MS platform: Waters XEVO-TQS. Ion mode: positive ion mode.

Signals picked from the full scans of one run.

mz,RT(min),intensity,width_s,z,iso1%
146.809,2.02,1.3e8,82,-,-
146.681,2.02,1.3e8,75,-,-
432.196,2.02,3.1e7,8,-,-
432.260,2.02,3.0e7,8,-,-
432.452,2.02,2.5e7,8,-,-
236.139,2.02,2.4e7,118,-,-
431.876,2.02,2.3e7,8,-,-
145.721,2.02,1.8e7,75,-,-
432.580,2.02,1.7e7,8,-,-
238.124,2.02,9.4e6,39,-,-
148.218,2.02,8.4e6,59,-,-
237.740,2.02,7.2e6,108,-,-
238.252,2.02,6.2e6,75,-,-
237.484,2.02,6.0e6,122,-,-
234.731,2.02,3.8e6,29,-,-
381.616,2.02,3.6e6,16,-,-
171.080,2.02,3.6e6,16,-,-
235.115,2.02,3.5e6,24,-,-
234.987,2.02,3.5e6,18,-,-
145.336,2.06,1.3e8,88,-,-
146.937,2.06,1.3e8,86,-,-
146.745,2.06,1.3e8,77,-,-
147.194,2.06,1.3e8,80,-,-
146.489,2.06,9.2e7,82,-,-
147.322,2.06,8.3e7,73,-,-
235.947,2.06,2.7e7,104,-,-
235.883,2.06,2.7e7,122,-,-
235.819,2.06,2.7e7,104,-,-
235.755,2.06,2.3e7,110,-,-
235.627,2.06,2.3e7,100,-,-
233.642,2.06,2.3e7,100,-,-
233.514,2.06,2.0e7,114,-,-
235.499,2.06,2.0e7,96,-,-
234.282,2.06,1.5e7,108,-,-
235.371,2.06,1.1e7,100,-,-
234.410,2.06,7.7e6,106,-,-
178.124,2.06,7.5e6,128,-,-
237.676,2.06,7.5e6,75,-,-
237.868,2.06,7.5e6,110,-,-
233.322,2.06,7.4e6,77,-,-
280.898,2.06,4.1e6,49,-,-
235.051,2.06,4.0e6,92,-,-
193.876,2.06,3.8e6,31,-,-
74.187,2.06,3.7e6,10,-,-
381.680,2.06,3.7e6,20,-,-
195.157,2.06,3.6e6,16,-,-
146.617,2.09,1.2e8,75,-,-
147.386,2.09,5.4e7,65,-,-
234.090,2.09,2.6e7,110,-,-
234.026,2.09,2.4e7,118,-,-
145.849,2.09,1.8e7,71,-,-
146.233,2.09,1.7e7,80,-,-
145.593,2.09,1.6e7,71,-,-
234.346,2.09,1.2e7,96,-,-
147.962,2.09,1.1e7,69,-,-
147.770,2.09,9.8e6,61,-,-
237.996,2.09,7.8e6,110,-,-
238.316,2.09,6.2e6,63,-,-
292.680,2.09,4.4e6,51,-,-
130.095,2.09,4.2e6,10,-,-
170.951,2.09,3.6e6,63,-,-
280.770,2.09,2.9e6,45,-,-
145.977,2.12,2.0e7,86,-,-
146.169,2.12,1.9e7,75,-,-
235.435,2.12,1.5e7,114,-,-
147.898,2.12,1.1e7,86,-,-
236.395,2.12,8.4e6,96,-,-
207.068,2.12,7.2e6,31,-,-
207.132,2.12,7.1e6,31,-,-
206.748,2.12,7.1e6,6,-,-
177.739,2.12,4.9e6,122,-,-
103.775,2.12,4.7e6,57,-,-
382.000,2.12,4.4e6,47,-,-
280.642,2.12,3.7e6,27,-,-
187.793,2.12,3.4e6,16,-,-
129.903,2.12,3.3e6,10,-,-
226.598,2.12,2.5e6,8,-,-
476.309,2.16,1.9e7,6,-,-
147.578,2.16,9.1e6,84,-,-
207.196,2.16,8.4e6,33,-,-
225.189,2.16,6.8e6,20,-,-
187.857,2.16,3.8e6,14,-,-
194.261,2.16,3.5e6,20,-,-
382.064,2.16,3.2e6,39,-,-
194.837,2.16,2.8e6,10,-,-
118.184,2.19,3.7e6,14,-,-
147.450,2.23,2.4e7,82,-,-
234.218,2.23,2.0e7,112,-,-
149.051,2.23,9.6e6,10,-,-
148.987,2.23,9.0e6,10,-,-
148.794,2.23,8.3e6,10,-,-
149.243,2.23,7.2e6,14,-,-
148.859,2.23,7.2e6,20,-,-
148.602,2.23,7.1e6,12,-,-
149.179,2.23,6.9e6,12,-,-
234.474,2.23,6.8e6,96,-,-
148.474,2.23,4.6e6,12,-,-
148.410,2.23,4.2e6,39,-,-
381.808,2.23,4.1e6,57,-,-
193.748,2.23,3.6e6,29,-,-
234.859,2.23,3.5e6,120,-,-
245.040,2.23,3.4e6,33,-,-
144.376,2.26,8.4e7,49,-,-
146.425,2.26,6.5e7,73,-,-
520.293,2.26,2.2e7,6,-,-
520.165,2.26,2.2e7,6,-,-
520.357,2.26,2.1e7,6,-,-
145.529,2.26,2.1e7,82,-,-
520.229,2.26,2.0e7,6,-,-
520.101,2.26,1.9e7,6,-,-
145.657,2.26,1.8e7,82,-,-
519.909,2.26,1.7e7,6,-,-
520.549,2.26,1.6e7,10,-,-
520.485,2.26,1.6e7,8,-,-
519.845,2.26,1.5e7,6,-,-
519.973,2.26,1.5e7,6,-,-
520.677,2.26,1.2e7,10,-,-
149.115,2.26,9.0e6,12,-,-
148.730,2.26,8.5e6,16,-,-
148.923,2.26,8.1e6,12,-,-
172.232,2.26,7.6e6,12,-,-
171.656,2.26,6.7e6,18,-,-
148.666,2.26,6.7e6,12,-,-
149.307,2.26,5.9e6,14,-,-
148.346,2.26,5.2e6,80,-,-
109.282,2.26,4.9e6,12,-,-
103.647,2.26,3.8e6,63,-,-
217.249,2.26,3.8e6,14,-,-
293.576,2.26,2.7e6,27,-,-
520.421,2.29,1.8e7,8,-,-
520.037,2.29,1.6e7,10,-,-
172.104,2.29,1.0e7,8,-,-
172.040,2.29,8.8e6,8,-,-
171.976,2.29,8.6e6,10,-,-
172.168,2.29,7.8e6,14,-,-
171.848,2.29,7.8e6,12,-,-
172.296,2.29,7.5e6,22,-,-
171.912,2.29,7.3e6,10,-,-
171.720,2.29,7.2e6,12,-,-
108.962,2.29,6.2e6,10,-,-
109.154,2.29,6.1e6,8,-,-
172.360,2.29,5.8e6,10,-,-
171.784,2.29,5.8e6,18,-,-
109.346,2.29,5.6e6,8,-,-
194.005,2.29,5.0e6,27,-,-
109.218,2.29,4.8e6,16,-,-
194.197,2.29,4.7e6,39,-,-
382.320,2.29,4.3e6,24,-,-
171.592,2.29,4.3e6,14,-,-
171.336,2.29,4.2e6,82,-,-
217.313,2.29,4.1e6,8,-,-
170.887,2.29,3.6e6,135,-,-
193.941,2.29,3.5e6,22,-,-
194.133,2.29,3.3e6,53,-,-
283.267,2.29,3.0e6,27,-,-
281.346,2.29,3.0e6,14,-,-
453.324,2.33,2.9e7,6,-,-
233.834,2.33,2.8e7,92,-,-
233.706,2.33,2.5e7,100,-,-
233.962,2.33,2.5e7,110,-,-
453.260,2.33,2.4e7,12,-,-
453.388,2.33,2.4e7,6,-,-
453.452,2.33,2.3e7,12,-,-
452.940,2.33,2.3e7,12,-,-
453.196,2.33,2.2e7,12,-,-
453.004,2.33,1.9e7,6,-,-
453.132,2.33,1.9e7,6,-,-
452.876,2.33,1.7e7,6,-,-
453.709,2.33,1.3e7,12,-,-
452.812,2.33,1.2e7,8,-,-
217.057,2.33,5.2e6,12,-,-
216.865,2.33,4.7e6,33,-,-
295.241,2.33,4.6e6,169,-,-
216.993,2.33,4.5e6,27,-,-
217.185,2.33,4.3e6,12,-,-
217.121,2.33,4.3e6,18,-,-
381.616,2.33,3.5e6,20,-,-
324.823,2.33,3.5e6,41,-,-
188.113,2.33,3.3e6,16,-,-
160.834,2.33,3.2e6,18,-,-
173.065,2.33,2.7e6,16,-,-
233.770,2.36,2.5e7,108,-,-
564.340,2.36,2.2e7,6,-,-
234.154,2.36,2.2e7,110,-,-
564.276,2.36,2.2e7,8,-,-
236.203,2.36,2.1e7,122,-,-
564.532,2.36,1.9e7,6,-,-
233.450,2.36,1.8e7,102,-,-
236.459,2.36,5.9e6,122,-,-
171.016,2.36,4.2e6,145,-,-
235.179,2.36,4.0e6,69,-,-
216.673,2.36,3.7e6,10,-,-
216.801,2.36,3.0e6,20,-,-
195.093,2.36,2.6e6,33,-,-
233.898,2.40,2.6e7,110,-,-
235.691,2.40,2.4e7,114,-,-
564.084,2.40,1.8e7,6,-,-
294.792,2.40,3.7e6,47,-,-
195.029,2.40,3.3e6,22,-,-
170.823,2.40,3.2e6,90,-,-
324.630,2.40,3.1e6,55,-,-
327.192,2.40,2.6e6,16,-,-
233.386,2.43,1.3e7,118,-,-
199.063,2.43,3.7e6,20,-,-
239.085,2.43,2.7e6,22,-,-
198.999,2.43,2.6e6,20,-,-
237.228,2.43,2.5e6,57,-,-
266.363,2.46,1.9e7,6,-,-
265.658,2.46,1.3e7,10,-,-
226.662,2.46,1.0e7,10,-,-
227.431,2.46,9.7e6,14,-,-
280.514,2.46,6.2e6,147,-,-
236.716,2.46,4.0e6,63,-,-
117.736,2.46,3.9e6,24,-,-
221.860,2.46,3.6e6,53,-,-
324.887,2.46,3.5e6,90,-,-
235.115,2.46,3.2e6,31,-,-
281.218,2.46,3.0e6,104,-,-
280.834,2.46,2.9e6,51,-,-
608.451,2.50,2.4e7,8,-,-
237.804,2.50,7.7e6,128,-,-
280.642,2.50,3.9e6,106,-,-
74.251,2.50,3.2e6,45,-,-
234.923,2.50,2.9e6,49,-,-
758.257,2.53,3.2e6,16,-,-
122.539,2.53,3.1e6,57,-,-
170.759,2.53,3.0e6,94,-,-
203.930,2.57,1.3e7,8,-,-
204.250,2.57,1.2e7,8,-,-
203.802,2.57,1.2e7,8,-,-
652.177,2.60,2.2e7,6,-,-
652.369,2.60,2.2e7,6,-,-
652.561,2.60,2.1e7,6,-,-
651.985,2.60,2.1e7,6,-,-
652.497,2.60,2.1e7,6,-,-
652.433,2.60,2.0e7,6,-,-
651.921,2.60,2.0e7,6,-,-
652.305,2.60,1.8e7,6,-,-
652.881,2.60,1.4e7,6,-,-
326.936,2.60,4.6e6,22,-,-
326.679,2.60,4.5e6,16,-,-
326.807,2.60,3.7e6,53,-,-
325.079,2.60,3.5e6,18,-,-
325.015,2.60,3.2e6,80,-,-
326.743,2.60,3.2e6,14,-,-
758.449,2.60,3.0e6,27,-,-
327.000,2.60,2.9e6,35,-,-
234.666,2.60,2.8e6,31,-,-
182.222,2.63,3.9e6,16,-,-
327.064,2.63,3.7e6,41,-,-
234.795,2.63,3.7e6,65,-,-
121.578,2.63,3.3e6,35,-,-
100.380,2.63,2.9e6,37,-,-
322.774,2.63,2.7e6,22,-,-
327.320,2.63,2.0e6,14,-,-
325.143,2.67,3.8e6,53,-,-
292.615,2.67,3.5e6,31,-,-
113.957,2.67,3.4e6,12,-,-
117.992,2.67,3.1e6,47,-,-
161.090,2.67,3.1e6,14,-,-
322.838,2.67,3.0e6,41,-,-
221.027,2.67,3.0e6,20,-,-
181.774,2.67,2.5e6,12,-,-
114.085,2.67,2.4e6,51,-,-
245.040,2.70,3.8e6,12,-,-
244.656,2.70,3.8e6,8,-,-
758.641,2.70,3.5e6,10,-,-
322.966,2.70,3.4e6,16,-,-
178.508,2.70,3.4e6,71,-,-
222.308,2.70,3.4e6,37,-,-
170.695,2.70,2.7e6,18,-,-
88.020,2.70,2.7e6,18,-,-
285.124,2.70,2.6e6,8,-,-
161.154,2.70,2.6e6,12,-,-
323.094,2.70,2.5e6,16,-,-
322.902,2.70,2.4e6,22,-,-
188.113,2.70,2.0e6,31,-,-
237.164,2.74,3.5e6,73,-,-
348.833,2.74,2.5e6,18,-,-
118.056,2.74,2.2e6,57,-,-
177.547,2.77,4.0e6,73,-,-
239.021,2.77,3.4e6,22,-,-
220.963,2.77,2.8e6,8,-,-
237.292,2.77,2.6e6,22,-,-
219.042,2.77,2.5e6,20,-,-
74.251,2.80,5.0e6,118,-,-
236.651,2.80,3.3e6,51,-,-
194.901,2.80,3.1e6,35,-,-
236.587,2.80,2.8e6,31,-,-
322.710,2.80,2.0e6,22,-,-
73.867,2.84,3.5e6,137,-,-
114.021,2.84,2.8e6,16,-,-
223.076,2.84,2.5e6,18,-,-
73.739,2.87,3.9e6,120,-,-
324.695,2.87,3.8e6,33,-,-
222.180,2.87,3.7e6,47,-,-
160.898,2.87,3.5e6,20,-,-
238.444,2.87,2.5e6,22,-,-
238.893,2.87,2.2e6,16,-,-
198.935,2.87,2.2e6,12,-,-
87.956,2.87,2.2e6,53,-,-
370.859,2.91,4.1e6,14,-,-
181.005,2.91,2.7e6,10,-,-
193.941,2.91,2.5e6,18,-,-
199.127,2.91,2.3e6,22,-,-
223.012,2.91,2.2e6,14,-,-
371.115,2.94,3.8e6,12,-,-
73.675,2.94,3.5e6,135,-,-
280.706,2.94,3.4e6,35,-,-
238.829,2.94,3.2e6,29,-,-
324.951,2.94,3.0e6,67,-,-
148.602,2.94,2.7e6,27,-,-
117.928,2.94,2.6e6,29,-,-
118.312,2.94,2.5e6,16,-,-
239.277,2.94,2.5e6,10,-,-
193.876,2.94,2.1e6,16,-,-
220.835,2.94,2.1e6,16,-,-
236.908,2.97,4.8e6,31,-,-
74.059,2.97,4.0e6,157,-,-
237.036,2.97,3.5e6,77,-,-
236.780,2.97,3.1e6,35,-,-
281.154,2.97,3.0e6,39,-,-
227.495,2.97,2.8e6,41,-,-
216.929,2.97,2.6e6,20,-,-
176.843,2.97,2.3e6,20,-,-
220.899,2.97,2.2e6,35,-,-
161.154,2.97,2.1e6,18,-,-
149.691,2.97,2.0e6,10,-,-
118.248,3.01,3.6e6,22,-,-
222.372,3.01,3.5e6,33,-,-
226.726,3.01,3.3e6,14,-,-
88.213,3.01,2.8e6,16,-,-
283.075,3.01,2.8e6,29,-,-
87.764,3.01,2.7e6,12,-,-
74.379,3.01,2.2e6,20,-,-
171.272,3.04,4.1e6,110,-,-
123.371,3.04,3.3e6,45,-,-
117.864,3.04,3.1e6,102,-,-
130.800,3.04,3.0e6,22,-,-
222.948,3.04,2.9e6,12,-,-
198.999,3.04,2.7e6,29,-,-
193.684,3.04,2.3e6,22,-,-
281.346,3.08,3.0e6,43,-,-
177.227,3.08,2.9e6,24,-,-
181.133,3.08,2.8e6,24,-,-
283.203,3.08,2.5e6,22,-,-
234.602,3.08,2.3e6,37,-,-
182.030,3.11,1.3e7,12,-,-
181.838,3.11,9.6e6,14,-,-
182.542,3.11,5.6e6,18,-,-
181.646,3.11,4.5e6,24,-,-
294.600,3.11,3.4e6,67,-,-
160.770,3.11,3.0e6,31,-,-
194.133,3.11,3.0e6,16,-,-
88.149,3.11,2.4e6,63,-,-
223.268,3.11,2.3e6,24,-,-
221.732,3.11,2.1e6,24,-,-
182.222,3.14,1.2e7,12,-,-
181.902,3.14,1.1e7,12,-,-
182.094,3.14,1.1e7,12,-,-
784.376,3.14,1.1e7,6,-,-
182.158,3.14,1.1e7,16,-,-
182.286,3.14,1.1e7,10,-,-
181.966,3.14,1.1e7,12,-,-
784.056,3.14,9.9e6,6,-,-
181.774,3.14,9.6e6,12,-,-
181.710,3.14,9.1e6,18,-,-
182.350,3.14,9.0e6,12,-,-
182.414,3.14,8.7e6,16,-,-
784.440,3.14,8.6e6,6,-,-
182.478,3.14,6.8e6,16,-,-
149.051,3.14,5.6e6,10,-,-
148.730,3.14,4.9e6,29,-,-
149.115,3.14,3.4e6,69,-,-
117.992,3.14,3.3e6,22,-,-
171.464,3.14,2.2e6,20,-,-
323.158,3.14,2.0e6,18,-,-
353.059,3.18,5.1e6,45,-,-
149.307,3.18,4.5e6,20,-,-
148.923,3.18,4.3e6,77,-,-
149.243,3.18,3.7e6,53,-,-
122.603,3.18,3.4e6,47,-,-
148.538,3.18,3.2e6,24,-,-
148.666,3.18,3.0e6,96,-,-
161.026,3.18,3.0e6,37,-,-
322.966,3.18,2.8e6,14,-,-
117.800,3.18,2.7e6,61,-,-
148.794,3.21,4.2e6,16,-,-
171.080,3.21,3.4e6,94,-,-
216.737,3.21,2.5e6,12,-,-
268.988,3.21,2.0e6,12,-,-
219.298,3.21,1.9e6,18,-,-
236.844,3.25,3.8e6,45,-,-
236.972,3.25,3.4e6,69,-,-
223.781,3.25,2.8e6,14,-,-
193.620,3.25,2.6e6,10,-,-
161.282,3.25,2.5e6,20,-,-
758.705,3.25,2.4e6,18,-,-
234.731,3.25,2.1e6,31,-,-
176.971,3.28,2.6e6,27,-,-
